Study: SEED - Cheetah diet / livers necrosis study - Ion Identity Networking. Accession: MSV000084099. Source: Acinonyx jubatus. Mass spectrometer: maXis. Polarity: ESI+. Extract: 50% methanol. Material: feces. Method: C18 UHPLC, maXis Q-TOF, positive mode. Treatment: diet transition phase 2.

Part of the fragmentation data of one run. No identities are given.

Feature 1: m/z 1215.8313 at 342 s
peak_mz | Abundance
:--- | :---
823.5400 | 1.00
824.5438 | 0.54
825.5460 | 0.15

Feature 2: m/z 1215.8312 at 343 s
peak_mz | Abundance
:--- | :---
435.2499 | 0.09
819.5088 | 0.34
820.5135 | 0.33
821.5239 | 1.00
822.5271 | 0.49
823.5361 | 0.36
824.5411 | 0.14
825.5294 | 0.12
826.5275 | 0.05

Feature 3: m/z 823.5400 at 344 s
peak_mz | Abundance
:--- | :---
413.2662 | 0.11
429.2372 | 0.19
430.2425 | 0.20
431.2427 | 0.15
435.2492 | 0.43
436.2527 | 0.09
447.2411 | 0.16
449.2572 | 0.09
465.2514 | 0.24
624.3712 | 0.18
624.8748 | 0.18
625.3768 | 0.15
625.8793 | 0.12
805.5216 | 0.18
806.5267 | 0.11
820.5095 | 0.16
821.5235 | 1.00
823.5333 | 0.49

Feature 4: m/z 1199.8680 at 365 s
peak_mz | Abundance
:--- | :---
413.2669 | 0.07
415.2828 | 1.00
416.2863 | 0.25
417.2890 | 0.04
433.2936 | 0.13
807.5749 | 0.18
808.5788 | 0.10

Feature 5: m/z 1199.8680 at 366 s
peak_mz | Abundance
:--- | :---
413.2668 | 0.35
414.2702 | 0.10
415.2824 | 1.00
416.2858 | 0.25
433.2931 | 0.14
807.5743 | 0.16
808.5775 | 0.08

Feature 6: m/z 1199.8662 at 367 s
peak_mz | Abundance
:--- | :---
413.2681 | 1.00
414.2686 | 0.26
415.2827 | 0.89
416.2874 | 0.24
433.2949 | 0.05
434.2980 | 0.06
805.5667 | 0.06
807.5729 | 0.16
808.5763 | 0.07

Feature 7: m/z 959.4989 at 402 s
peak_mz | Abundance
:--- | :---
959.4020 | 0.05
959.4966 | 1.00

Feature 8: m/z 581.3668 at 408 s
peak_mz | Abundance
:--- | :---
581.3655 | 1.00

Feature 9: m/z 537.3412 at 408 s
peak_mz | Abundance
:--- | :---
537.2314 | 0.05
537.3397 | 1.00

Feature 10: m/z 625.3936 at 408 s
peak_mz | Abundance
:--- | :---
477.9909 | 0.04
540.0059 | 0.11
558.0140 | 0.05
622.0291 | 1.00
623.0320 | 0.30

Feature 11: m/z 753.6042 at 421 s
peak_mz | Abundance
:--- | :---
135.1166 | 0.15
149.1324 | 0.15
163.1488 | 0.13
177.1652 | 0.06
195.1355 | 0.10
203.1819 | 0.07
205.1575 | 0.07
209.1561 | 0.08
237.1870 | 0.07
245.2256 | 0.11
249.1884 | 0.10
263.1977 | 0.09
323.2740 | 0.16
341.2815 | 0.14
342.2865 | 0.07
359.2931 | 1.00
360.2974 | 0.23
361.3006 | 0.06

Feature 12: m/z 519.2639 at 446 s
peak_mz | Abundance
:--- | :---
324.8994 | 0.03
517.3713 | 0.31
519.2648 | 1.00
